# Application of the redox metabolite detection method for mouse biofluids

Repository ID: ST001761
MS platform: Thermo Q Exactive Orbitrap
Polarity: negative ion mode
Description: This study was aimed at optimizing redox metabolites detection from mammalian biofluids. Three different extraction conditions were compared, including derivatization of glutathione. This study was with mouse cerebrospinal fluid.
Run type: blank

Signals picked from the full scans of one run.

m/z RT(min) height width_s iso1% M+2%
278.881 16.57 2.0e4 5 - -
313.079 16.57 1.8e4 4 - -
126.020 16.57 1.8e4 32 - -
130.087 16.57 1.7e4 21 - -
256.916 16.57 1.2e4 6 - -
392.835 16.57 1.2e4 9 - -
200.957 16.59 2.7e4 8 - -
276.932 16.59 2.3e4 9 - -
83.014 16.59 2.0e4 20 - -
236.174 16.59 1.8e4 9 - -
192.103 16.59 1.7e4 15 - -
126.092 16.59 1.5e4 33 - -
257.925 16.59 1.3e4 6 - -
310.915 16.59 1.2e4 6 - -
172.106 16.59 1.2e4 6 - -
223.076 16.62 2.6e4 6 - -
96.985 16.62 2.0e4 14 - -
221.118 16.62 1.8e4 9 - -
315.058 16.62 1.5e4 6 - -
74.025 16.62 1.5e4 11 - -
105.936 16.62 1.2e4 11 - -
431.031 16.62 1.2e4 5 - -
208.954 16.64 1.7e4 6 - -
181.087 16.64 1.5e4 21 - -
312.172 16.64 1.5e4 17 - -
75.045 16.64 1.4e4 12 - -
342.873 16.64 1.4e4 5 - -
219.940 16.64 1.2e4 8 - -
429.033 16.64 1.2e4 5 - -
159.103 16.67 2.7e4 69 - -
190.919 16.67 2.1e4 12 - -
108.022 16.67 1.8e4 8 - -
268.925 16.67 1.8e4 11 - -
234.933 16.67 1.6e4 15 - -
150.938 16.67 1.5e4 26 - -
206.163 16.67 1.4e4 14 - -
300.917 16.67 1.2e4 7 - -
153.031 16.69 1.8e4 8 - -
256.916 16.69 1.6e4 6 - -
247.170 16.69 1.4e4 12 - -
179.989 16.69 1.3e4 8 - -
191.129 16.72 1.9e4 50 - -
143.035 16.74 1.9e4 29 - -
355.878 16.74 1.8e4 12 - -
167.108 16.74 1.7e4 8 - -
180.067 16.74 1.4e4 12 - -
225.150 16.74 1.3e4 5 - -
182.010 16.77 2.2e4 18 - -
123.056 16.77 2.1e4 72 - -
262.153 16.77 1.6e4 12 - -
225.186 16.77 1.4e4 12 - -
207.103 16.77 1.3e4 11 - -
211.145 16.77 1.3e4 9 - -
174.954 16.79 2.2e4 36 - -
123.009 16.79 1.9e4 11 - -
163.040 16.79 1.6e4 9 - -
97.041 16.79 1.5e4 26 - -
126.092 16.79 1.4e4 23 - -
266.929 16.82 2.6e4 3 - -
239.202 16.82 1.6e4 8 - -
145.087 16.84 2.5e4 36 - -
227.129 16.84 1.9e4 8 - -
97.030 16.84 1.7e4 6 - -
197.155 16.84 1.7e4 9 - -
134.961 16.84 1.5e4 6 - -
183.139 16.84 1.3e4 8 - -
313.078 16.84 1.3e4 11 - -
77.970 16.84 1.2e4 8 - -
151.051 16.84 1.2e4 6 - -
215.093 16.84 1.1e4 6 - -
436.828 16.87 2.3e4 5 - -
267.233 16.87 2.2e4 8 - -
207.139 16.87 2.0e4 48 - -
130.096 16.87 1.9e4 20 - -
206.163 16.87 1.8e4 14 - -
213.150 16.87 1.8e4 24 - -
232.950 16.87 1.6e4 6 - -
152.984 16.87 1.6e4 9 - -
248.927 16.87 1.6e4 6 - -
116.072 16.87 1.5e4 20 - -
354.904 16.87 1.2e4 6 - -
294.179 16.89 2.4e4 20 - -
296.883 16.89 2.1e4 17 - -
112.999 16.89 2.1e4 66 - -
86.025 16.89 2.0e4 12 - -
163.077 16.89 1.9e4 6 - -
348.862 16.89 1.7e4 12 - -
108.045 16.89 1.6e4 14 - -
130.051 16.89 1.6e4 21 - -
185.046 16.89 1.4e4 8 - -
257.925 16.89 1.3e4 4 - -
272.929 16.89 1.3e4 16 - -
410.825 16.89 1.3e4 3 - -
201.077 16.89 1.2e4 6 - -
172.917 16.92 1.9e4 39 - -
188.955 16.92 1.8e4 9 - -
197.082 16.92 1.6e4 12 - -
482.825 16.94 2.0e4 5 - -
239.140 16.94 1.7e4 16 - -
392.835 16.94 1.5e4 14 - -
113.036 16.94 1.5e4 11 - -
251.165 16.94 1.5e4 9 - -
340.204 16.94 1.4e4 6 - -
159.973 16.94 1.2e4 6 - -
116.043 16.94 1.1e4 6 - -
410.836 16.97 2.4e4 26 - -
297.918 16.97 1.2e4 5 - -
169.135 16.97 1.1e4 6 - -
183.139 16.99 2.0e4 15 - -
408.900 16.99 1.9e4 15 - -
152.984 16.99 1.8e4 9 - -
140.035 16.99 1.2e4 9 - -
299.888 16.99 1.1e4 6 - -
416.841 17.02 2.2e4 5 - -
260.929 17.02 1.9e4 9 - -
355.878 17.02 1.7e4 3 - -
464.991 17.02 1.6e4 14 - -
113.097 17.02 1.4e4 14 - -
94.038 17.02 1.3e4 24 - -
156.952 17.04 1.7e4 23 - -
431.030 17.04 1.5e4 8 - -
372.877 17.04 1.5e4 15 - -
225.186 17.04 1.4e4 10 - -
163.040 17.04 1.3e4 8 - -
213.113 17.04 1.3e4 8 - -
126.056 17.04 1.2e4 6 - -
305.212 17.07 1.4e4 11 - -
167.071 17.07 1.3e4 6 - -
84.991 17.07 1.3e4 8 - -
291.160 17.07 1.3e4 11 - -
352.895 17.07 1.1e4 5 - -
382.866 17.09 1.9e4 6 - -
208.954 17.09 1.8e4 39 - -
135.945 17.09 1.6e4 24 - -
125.024 17.09 1.6e4 6 - -
356.875 17.09 1.3e4 22 - -
102.064 17.09 1.3e4 36 - -
342.872 17.09 1.3e4 3 - -
373.064 17.09 1.2e4 17 - -
197.958 17.12 2.1e4 36 - -
316.883 17.12 1.9e4 6 - -
127.051 17.12 1.6e4 12 - -
116.072 17.12 1.6e4 9 - -
74.025 17.12 1.5e4 12 - -
139.040 17.12 1.3e4 9 - -
270.893 17.15 1.3e4 15 - -
169.098 17.15 1.1e4 8 - -
197.155 17.17 1.5e4 11 - -
126.092 17.17 1.4e4 15 - -
370.843 17.17 1.3e4 9 - -
460.844 17.17 1.3e4 3 - -
181.087 17.17 1.2e4 9 - -
150.938 17.20 1.8e4 15 - -
156.908 17.20 1.6e4 11 - -
299.888 17.20 1.6e4 6 - -
278.881 17.20 1.6e4 12 - -
340.862 17.20 1.5e4 12 - -
482.826 17.20 1.5e4 3 - -
268.925 17.20 1.4e4 6 - -
392.835 17.20 1.4e4 11 - -
256.916 17.20 1.4e4 8 - -
109.029 17.20 1.2e4 24 - -
192.103 17.20 1.2e4 8 - -
360.888 17.22 2.2e4 3 - -
164.939 17.22 1.6e4 12 - -
166.015 17.22 1.6e4 11 - -
286.922 17.22 1.5e4 10 - -
227.129 17.22 1.5e4 12 - -
165.092 17.22 1.3e4 6 - -
213.143 17.25 2.5e4 27 - -
166.066 17.25 2.2e4 27 - -
196.936 17.25 2.0e4 17 - -
121.066 17.25 2.0e4 20 - -
212.075 17.25 1.7e4 39 - -
362.855 17.25 1.5e4 16 - -
370.894 17.25 1.2e4 14 - -
223.134 17.27 2.4e4 13 - -
130.095 17.27 1.9e4 32 - -
173.118 17.27 1.9e4 59 - -
197.155 17.27 1.8e4 9 - -
268.924 17.27 1.6e4 5 - -
213.150 17.27 1.6e4 11 - -
201.077 17.27 1.5e4 14 - -
167.108 17.27 1.4e4 15 - -
126.020 17.27 1.3e4 18 - -
239.202 17.27 1.2e4 12 - -
112.040 17.30 2.7e4 83 - -
167.071 17.30 1.7e4 20 - -
197.082 17.30 1.4e4 6 - -
188.955 17.32 2.3e4 62 - -
112.999 17.32 2.2e4 17 - -
125.024 17.32 1.9e4 12 - -
169.098 17.32 1.7e4 27 - -
206.163 17.32 1.6e4 17 - -
510.876 17.32 1.5e4 9 - -
248.928 17.32 1.4e4 3 - -
191.108 17.32 1.3e4 6 - -
182.964 17.32 1.2e4 6 - -
223.077 17.35 2.3e4 5 - -
370.854 17.35 1.7e4 18 - -
251.165 17.35 1.6e4 12 - -
340.204 17.35 1.6e4 29 - -
191.020 17.35 1.3e4 6 - -
240.059 17.35 1.2e4 14 - -
224.028 17.37 1.9e4 11 - -
116.072 17.37 1.4e4 12 - -
253.145 17.37 1.4e4 3 - -
366.872 17.37 1.2e4 18 - -
288.895 17.40 2.6e4 30 - -
113.036 17.40 2.1e4 8 - -
328.888 17.40 2.1e4 27 - -
130.051 17.40 1.5e4 18 - -
169.135 17.40 1.4e4 11 - -
269.212 17.40 1.4e4 8 - -
164.035 17.40 1.2e4 8 - -
372.877 17.40 1.1e4 12 - -
194.940 17.42 2.3e4 36 - -
143.035 17.42 2.1e4 20 - -
234.933 17.42 1.9e4 5 - -
312.172 17.42 1.7e4 5 - -
330.860 17.42 1.6e4 9 - -
466.989 17.42 1.5e4 9 - -
96.985 17.45 2.0e4 50 - -
346.877 17.45 1.3e4 5 - -
156.953 17.45 1.3e4 14 - -
113.097 17.45 1.2e4 9 - -
448.871 17.45 1.1e4 8 - -
196.936 17.47 1.7e4 17 - -
212.002 17.47 1.6e4 9 - -
225.186 17.47 1.6e4 8 - -
97.030 17.47 1.5e4 12 - -
135.945 17.47 1.2e4 14 - -
323.873 17.49 1.2e4 8 - -
199.134 17.50 2.1e4 44 - -
86.025 17.50 1.8e4 71 - -
197.082 17.50 1.4e4 11 - -
136.017 17.50 1.3e4 8 - -
182.956 17.50 1.3e4 12 - -
510.876 17.50 1.1e4 8 - -
190.919 17.52 2.1e4 50 - -
197.155 17.52 1.7e4 20 - -
152.044 17.52 1.5e4 23 - -
488.864 17.52 1.3e4 6 - -
330.922 17.55 2.7e4 33 - -
388.854 17.55 2.7e4 6 - -
299.888 17.55 1.9e4 8 - -
201.077 17.55 1.8e4 17 - -
292.916 17.55 1.7e4 14 - -
372.877 17.55 1.6e4 5 - -
128.997 17.55 1.3e4 11 - -
352.894 17.55 1.2e4 14 - -
168.949 17.57 1.5e4 6 - -
207.103 17.57 1.5e4 11 - -
75.045 17.57 1.3e4 11 - -
215.129 17.57 1.2e4 6 - -
158.976 17.60 2.4e4 45 - -
212.950 17.60 1.5e4 9 - -
416.841 17.60 1.5e4 8 - -
288.887 17.60 1.4e4 8 - -
197.097 17.60 1.4e4 29 - -
167.038 17.62 2.5e4 44 - -
186.115 17.62 1.7e4 6 - -
373.063 17.62 1.3e4 7 - -
342.873 17.62 1.2e4 7 - -
167.108 17.62 1.2e4 11 - -
234.886 17.65 2.1e4 27 - -
134.047 17.65 1.7e4 9 - -
156.953 17.65 1.5e4 20 - -
520.810 17.65 1.4e4 3 - -
225.150 17.65 1.4e4 8 - -
370.894 17.65 1.3e4 27 - -
346.877 17.65 1.3e4 3 - -
157.909 17.67 2.5e4 36 - -
94.030 17.67 1.9e4 72 - -
212.002 17.67 1.6e4 6 - -
310.914 17.67 1.2e4 9 - -
297.153 17.70 2.0e4 12 - -
227.129 17.70 1.6e4 19 - -
152.044 17.70 1.3e4 12 - -
460.845 17.72 1.5e4 6 - -
153.031 17.72 1.4e4 18 - -
208.954 17.75 2.1e4 24 - -
212.075 17.75 1.8e4 15 - -
492.835 17.75 1.5e4 9 - -
248.927 17.75 1.3e4 3 - -
348.862 17.75 1.2e4 15 - -
180.067 17.75 1.1e4 6 - -
115.004 17.77 2.6e4 48 - -
197.958 17.77 2.1e4 9 - -
123.009 17.77 1.9e4 51 - -
232.925 17.77 1.8e4 8 - -
130.087 17.77 1.7e4 27 - -
181.087 17.77 1.4e4 8 - -
196.936 17.80 2.0e4 11 - -
197.118 17.80 1.2e4 6 - -
165.997 17.82 2.7e4 9 - -
407.902 17.82 2.6e4 29 - -
256.916 17.82 2.0e4 5 - -
179.056 17.82 1.9e4 30 - -
192.103 17.82 1.6e4 6 - -
278.881 17.82 1.6e4 6 - -
566.842 17.82 1.5e4 6 - -
247.170 17.82 1.5e4 15 - -
164.939 17.82 1.3e4 20 - -
152.989 17.82 1.3e4 6 - -
496.802 17.82 1.3e4 6 - -
114.020 17.85 2.6e4 38 - -
116.035 17.85 2.1e4 18 - -
408.900 17.85 2.0e4 9 - -
190.919 17.85 1.8e4 35 - -
228.927 17.85 1.3e4 8 - -
173.970 17.85 1.2e4 8 - -
118.942 17.85 1.2e4 8 - -
233.191 17.87 1.9e4 27 - -
97.029 17.87 1.8e4 17 - -
127.015 17.87 1.8e4 11 - -
370.894 17.87 1.6e4 12 - -
151.051 17.87 1.2e4 8 - -
167.071 17.90 1.8e4 18 - -
269.212 17.90 1.4e4 9 - -
201.077 17.90 1.2e4 12 - -
460.843 17.90 1.2e4 8 - -
342.874 17.90 1.2e4 5 - -
248.928 17.90 1.2e4 6 - -
191.129 17.92 2.2e4 39 - -
232.950 17.92 2.0e4 8 - -
130.096 17.92 1.8e4 44 - -
431.031 17.92 1.4e4 15 - -
126.092 17.92 1.3e4 15 - -
96.988 17.92 1.3e4 9 - -
194.906 17.95 2.6e4 38 - -
224.028 17.95 2.2e4 6 - -
356.875 17.95 2.0e4 9 - -
134.047 17.95 1.7e4 6 - -
352.894 17.95 1.4e4 5 - -
236.174 17.95 1.3e4 22 - -
165.092 17.95 1.2e4 6 - -
310.914 17.95 1.2e4 8 - -
464.992 17.97 1.2e4 6 - -
207.139 17.97 1.9e4 20 - -
121.066 17.97 1.8e4 15 - -
108.022 17.97 1.7e4 23 - -
152.044 17.97 1.6e4 6 - -
152.984 17.97 1.6e4 26 - -
152.989 17.97 1.5e4 9 - -
120.046 17.97 1.4e4 15 - -
259.920 17.97 1.2e4 6 - -
113.036 18.00 1.9e4 18 - -
392.835 18.02 1.6e4 12 - -
305.213 18.02 1.5e4 6 - -
257.925 18.02 1.3e4 6 - -
112.040 18.05 2.6e4 84 - -
187.061 18.05 2.1e4 44 - -
108.046 18.05 2.0e4 68 - -
83.014 18.05 1.9e4 32 - -
234.933 18.05 1.8e4 5 - -
180.067 18.05 1.6e4 11 - -
340.862 18.05 1.5e4 10 - -
346.877 18.05 1.5e4 5 - -
153.056 18.05 1.3e4 15 - -
372.877 18.05 1.3e4 5 - -
342.874 18.05 1.2e4 9 - -
197.097 18.05 1.2e4 6 - -
168.949 18.05 1.2e4 6 - -
169.098 18.08 2.2e4 35 - -
173.046 18.08 1.8e4 18 - -
94.030 18.08 1.8e4 12 - -
288.887 18.08 1.6e4 19 - -
94.038 18.08 1.4e4 17 - -
172.917 18.08 1.3e4 14 - -
96.985 18.10 1.9e4 45 - -
223.077 18.10 1.9e4 5 - -
139.077 18.10 1.7e4 18 - -
225.025 18.10 1.5e4 5 - -
240.059 18.10 1.2e4 14 - -
136.033 18.10 1.2e4 6 - -
241.056 18.10 1.1e4 15 - -
416.854 18.13 2.1e4 5 - -
299.888 18.13 1.7e4 9 - -
165.997 18.13 1.7e4 14 - -
362.855 18.13 1.6e4 17 - -
118.942 18.13 1.5e4 14 - -
315.058 18.13 1.5e4 16 - -
448.872 18.13 1.4e4 3 - -
139.015 18.13 1.2e4 6 - -
276.932 18.13 1.2e4 3 - -
247.170 18.13 1.2e4 6 - -
213.150 18.13 1.1e4 6 - -
141.056 18.15 2.7e4 23 - -
134.047 18.15 2.5e4 11 - -
260.929 18.15 2.0e4 12 - -
280.207 18.15 2.0e4 3 - -
234.886 18.15 1.5e4 8 - -
89.043 18.15 1.5e4 8 - -
156.952 18.15 1.4e4 8 - -
96.960 18.18 2.5e4 29 - -
235.904 18.18 2.0e4 3 - -
197.958 18.18 1.7e4 12 - -
201.113 18.20 2.3e4 45 - -
125.024 18.20 2.2e4 29 - -
